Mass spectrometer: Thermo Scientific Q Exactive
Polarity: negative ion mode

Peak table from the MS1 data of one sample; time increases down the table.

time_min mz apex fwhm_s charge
1.98 325.408 7.1e4 5 -
1.98 251.148 6.8e4 9 -
1.98 475.262 6.6e4 6 -
1.98 550.003 6.1e4 5 -
1.98 472.172 6.0e4 6 -
1.98 311.377 5.4e4 4 -
1.98 415.106 5.2e4 7 -
1.98 385.131 8.1e5 9 1
1.98 210.041 3.0e5 9 -
1.98 384.135 2.1e5 8 -
1.98 225.041 1.6e5 9 -
1.98 513.310 1.5e5 8 -
1.98 508.938 1.0e5 5 -
1.98 457.153 8.4e4 11 -
1.98 266.929 8.4e4 6 -
1.98 470.172 8.2e4 8 -
1.98 279.128 7.7e4 8 -
1.98 79.956 7.4e4 9 -
1.98 236.101 7.0e4 5 -
1.98 395.151 6.2e4 6 -
1.98 400.130 5.2e4 2 -
1.98 335.053 5.0e4 8 -
1.98 387.110 4.6e4 4 -
1.99 339.398 6.1e4 3 -
1.99 212.996 5.9e4 5 -
1.99 374.172 5.3e4 5 -
1.99 183.005 1.6e5 8 -
2.00 235.098 4.9e5 8 -
2.00 211.036 2.2e5 8 -
2.00 254.468 2.1e5 6 -
2.00 248.582 1.0e5 6 -
2.00 305.067 1.0e5 10 -
2.00 653.301 8.4e4 7 -
2.00 485.184 6.3e4 9 -
2.00 324.173 5.0e4 4 -
2.00 155.064 5.0e4 9 -
2.00 118.918 4.2e4 2 -
2.01 172.991 2.9e5 8 -
2.01 441.253 2.2e5 9 1
2.01 413.146 2.2e5 8 -
2.01 309.154 2.0e5 7 -
2.01 401.126 1.6e5 13 -
2.01 307.158 9.2e4 10 -
2.01 295.138 9.2e4 6 -
2.01 162.903 9.0e4 6 -
2.01 277.144 8.4e4 9 -
2.01 204.947 8.2e4 7 -
2.01 316.075 7.7e4 6 -
2.01 399.146 7.1e4 8 -
2.01 293.144 7.0e4 5 -
2.01 347.114 6.7e4 3 -
2.01 296.991 6.6e4 7 -
2.01 355.196 6.1e4 10 -
2.01 333.098 6.0e4 5 -
2.01 281.034 5.9e4 4 -
2.01 393.228 5.9e4 5 -
2.01 265.039 5.6e4 6 -
2.01 238.935 5.4e4 2 -
2.01 417.120 5.1e4 6 -
2.01 182.010 3.1e5 8 -
2.01 283.111 2.5e5 8 -
2.01 523.473 9.8e4 6 -
2.01 499.294 9.5e4 8 -
2.01 305.104 7.5e4 5 -
2.01 281.143 6.5e4 3 -
2.01 371.208 5.5e4 5 -
2.01 319.232 5.1e4 5 -
2.01 135.945 4.5e4 4 -
2.03 557.336 9.0e4 7 -
2.03 529.304 7.1e4 6 -
2.03 235.025 6.4e4 6 -
2.03 96.960 6.0e4 12 -
2.03 187.098 5.9e4 2 -
2.03 235.061 3.2e5 12 -
2.03 481.426 2.2e5 7 1
2.03 485.279 1.3e5 7 -
2.03 201.014 9.5e4 5 -
2.03 571.352 7.9e4 8 -
2.03 154.940 5.6e4 16 -
2.03 507.369 5.0e4 5 -
2.03 164.900 4.6e4 4 -
2.04 439.379 5.9e5 7 -
2.04 291.201 1.6e5 6 -
2.04 305.216 1.0e5 7 -
2.04 502.375 7.4e4 5 -
2.04 182.046 7.1e4 7 -
2.04 319.083 6.5e4 7 -
2.04 221.046 7.7e5 8 1
2.04 213.964 5.8e5 8 -
2.04 228.913 5.5e5 7 -
2.04 277.185 3.0e5 7 -
2.04 199.017 2.7e5 7 -
2.04 359.116 2.2e5 8 -
2.04 237.041 1.8e5 15 -
2.04 341.180 1.7e5 7 -
2.04 249.040 9.7e4 10 -
2.04 327.164 7.6e4 5 -
2.04 163.040 7.4e4 9 -
2.04 275.169 5.8e4 2 -
2.04 543.320 5.2e4 3 -
2.05 195.030 8.2e5 8 -
2.05 236.096 2.5e5 7 -
2.05 495.442 9.4e4 6 -
2.05 465.322 8.1e4 11 -
2.05 277.108 7.0e4 7 -
2.05 358.120 5.5e4 5 -
2.05 277.072 2.1e5 13 -
2.05 227.919 2.0e5 7 -
2.05 293.067 6.0e4 6 -
2.06 170.986 1.3e5 8 -
2.07 209.046 2.3e5 10 -
2.07 371.099 7.2e4 9 -
2.07 331.083 4.9e4 8 -
2.07 299.095 3.0e5 7 -
2.07 263.056 2.5e5 10 -
2.07 251.056 1.8e5 13 -
2.07 355.322 1.6e5 10 -
2.07 440.383 1.6e5 8 -
2.07 460.328 1.5e5 6 -
2.07 525.416 1.4e5 8 -
2.07 221.082 1.0e5 10 -
2.07 196.033 8.8e4 7 -
2.07 116.907 8.7e4 5 -
2.07 177.056 8.2e4 8 -
2.07 263.093 8.2e4 6 -
2.07 291.088 6.9e4 9 -
2.07 258.070 6.5e4 3 -
2.07 349.093 6.3e4 7 -
2.07 468.378 5.5e4 3 -
2.07 171.981 5.1e4 2 -
2.08 207.030 2.9e5 8 -
2.08 453.395 2.6e5 7 -
2.08 471.370 8.1e4 5 -
2.08 411.130 7.1e4 10 -
2.08 215.020 5.7e4 2 -
2.08 223.061 2.0e5 9 -
2.08 298.099 7.2e4 4 -
2.08 272.086 6.9e4 7 -
2.08 137.061 5.7e4 2 -
2.08 181.010 5.6e4 6 -
2.09 284.086 3.0e5 8 -
2.09 118.904 1.0e5 4 -
2.09 351.182 9.1e4 8 -
2.09 426.331 9.1e4 9 -
2.09 516.390 6.1e4 3 -
2.10 207.066 6.3e5 9 1
2.10 315.089 8.8e4 10 -
2.10 181.014 8.0e4 6 -
2.10 425.364 6.1e4 6 -
2.11 341.306 2.1e5 10 -
2.11 279.051 1.4e5 10 -
2.11 211.134 1.4e5 11 -
2.11 250.054 1.1e5 5 -
2.11 484.373 9.4e4 6 -
2.11 146.966 9.2e4 9 -
2.11 367.104 8.9e4 11 -
2.11 539.396 8.8e4 6 -
2.11 454.399 8.4e4 5 -
2.11 386.146 8.1e4 4 -
2.11 383.353 8.0e4 8 -
2.11 194.046 7.8e4 5 -
2.11 455.375 7.4e4 8 -
2.11 409.224 7.1e4 12 -
2.11 369.338 7.0e4 4 -
2.11 283.047 6.7e4 9 -
2.11 365.124 5.7e4 4 -
2.12 369.119 3.8e5 8 1
2.12 125.024 1.8e5 9 -
2.12 213.113 8.1e4 6 -
2.12 357.265 7.1e4 8 -
2.12 277.049 7.1e4 5 -
2.12 443.302 6.4e4 4 -
2.12 177.092 6.3e4 7 -
2.12 411.348 6.2e5 6 1
2.12 285.062 6.1e5 12 1
2.12 121.066 6.0e5 6 -
2.12 361.151 3.2e5 7 -
2.12 418.281 2.1e5 5 -
2.12 149.061 1.9e5 9 -
2.12 161.001 1.6e5 5 -
2.12 474.344 1.2e5 5 -
2.12 373.114 1.1e5 9 -
2.12 423.312 1.0e5 7 -
2.12 511.183 9.7e4 4 -
2.12 167.035 9.2e4 7 -
2.12 323.078 8.3e4 11 -
2.12 327.072 8.3e4 11 -
2.12 315.254 7.5e4 4 -
2.12 163.077 7.2e4 7 -
2.12 253.145 7.1e4 4 -
2.12 539.432 7.1e4 3 -
2.12 523.400 6.5e4 4 -
2.13 313.275 4.4e5 9 1
2.13 327.291 1.8e5 7 -
2.13 262.096 1.7e5 5 -
2.13 401.255 1.5e5 9 -
2.13 255.590 1.8e5 4 -
2.14 195.139 1.9e5 6 -
2.14 249.078 6.0e5 5 2
2.14 166.059 5.1e5 6 -
